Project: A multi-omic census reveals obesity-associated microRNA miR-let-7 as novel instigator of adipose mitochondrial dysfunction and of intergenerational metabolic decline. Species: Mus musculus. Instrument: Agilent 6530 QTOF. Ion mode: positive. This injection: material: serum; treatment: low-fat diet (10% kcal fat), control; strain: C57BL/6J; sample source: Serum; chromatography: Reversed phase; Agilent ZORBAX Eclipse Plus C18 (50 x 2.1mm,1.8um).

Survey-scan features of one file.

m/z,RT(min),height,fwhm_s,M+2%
130.964,3.43,6.7e2,9,-
156.044,3.44,2.0e3,30,-
81.938,3.44,1.6e3,22,-
149.987,3.44,7.3e2,11,-
101.078,3.45,1.6e3,9,-
203.054,3.45,8.6e2,12,-
195.123,3.45,7.1e2,3,-
263.076,3.45,2.6e3,2,-
194.118,3.45,2.6e3,8,-
694.137,3.45,8.8e2,2,-
923.230,3.45,8.6e2,2,-
110.011,3.47,1.3e3,10,-
184.989,3.47,7.7e2,3,-
156.042,3.48,1.3e3,2,-
265.819,3.49,1.3e3,2,-
407.067,3.49,1.2e3,3,-
204.042,3.49,9.2e2,3,-
188.069,3.49,4.0e3,3,-
385.084,3.49,2.8e3,2,-
210.050,3.49,2.7e3,4,-
572.144,3.49,2.0e3,3,-
594.126,3.49,1.1e3,3,-
421.058,3.49,7.3e2,3,-
266.011,3.50,3.1e3,4,-
550.161,3.50,3.0e3,2,-
534.189,3.50,1.6e3,3,-
520.201,3.50,1.4e3,2,-
172.095,3.50,1.2e3,2,-
79.055,3.50,1.1e3,3,-
685.280,3.50,9.4e2,2,-
795.441,3.50,7.3e2,2,-
781.182,3.50,6.8e2,3,-
190.106,3.50,2.8e3,3,-
250.039,3.50,1.8e3,3,-
320.098,3.50,1.1e3,2,-
119.075,3.50,8.6e2,2,-
265.153,3.50,7.1e2,4,-
212.089,3.51,1.2e3,3,-
262.165,3.52,1.2e3,4,-
167.016,3.52,1.0e3,2,-
